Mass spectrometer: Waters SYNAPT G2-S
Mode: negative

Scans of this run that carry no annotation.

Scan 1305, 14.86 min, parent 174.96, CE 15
146.96 : 999
130.97 : 874
86.98 : 843
102.97 : 468
159.90 : 468
131.97 : 437

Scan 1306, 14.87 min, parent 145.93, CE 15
100.44 : 999

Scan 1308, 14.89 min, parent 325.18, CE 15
325.18 : 999
183.01 : 612
119.05 : 72
184.01 : 54
197.03 : 50
184.02 : 47
96.44 : 41
149.91 : 36
229.58 : 31
225.06 : 28
185.01 : 25
152.90 : 22
198.03 : 22
186.02 : 20
116.04 : 20
208.87 : 19
314.80 : 19
220.90 : 18
203.09 : 17
135.94 : 17
144.87 : 16
193.70 : 16

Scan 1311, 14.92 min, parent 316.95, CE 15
226.88 : 999
228.90 : 947
210.88 : 666
229.89 : 575
174.95 : 513
209.88 : 442
272.88 : 424
85.76 : 371
227.89 : 362
210.88 : 360
227.87 : 327
208.86 : 300
263.79 : 300
281.80 : 274
183.88 : 239
136.28 : 186
234.85 : 186
154.95 : 150
209.87 : 150
241.83 : 150
272.82 : 150
138.92 : 141

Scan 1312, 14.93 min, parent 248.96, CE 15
172.08 : 999
188.88 : 899
151.05 : 866
223.01 : 466

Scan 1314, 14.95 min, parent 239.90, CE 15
150.92 : 999
57.71 : 584
162.89 : 519
132.90 : 481
148.90 : 402
148.90 : 399
167.22 : 341
151.17 : 319
198.20 : 319
194.82 : 314
163.04 : 281
54.91 : 260
164.07 : 254
117.98 : 243
201.28 : 243
87.16 : 226
166.91 : 200
207.86 : 200
151.92 : 200
76.97 : 184
127.30 : 173
168.44 : 173

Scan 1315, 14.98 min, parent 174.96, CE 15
102.97 : 999
130.97 : 884
159.89 : 384
157.90 : 307
130.97 : 230
146.96 : 230

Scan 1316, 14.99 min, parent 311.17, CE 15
311.17 : 999
183.01 : 429
184.02 : 81
130.97 : 51
119.05 : 43
159.89 : 42
174.96 : 37
79.96 : 36
175.81 : 28
240.08 : 28
159.90 : 24
225.06 : 23
119.05 : 23
201.88 : 21
246.87 : 21
152.91 : 19
185.01 : 19
203.16 : 19
281.13 : 19
170.00 : 18
146.96 : 17
248.82 : 17

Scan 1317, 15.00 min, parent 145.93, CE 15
145.89 : 999
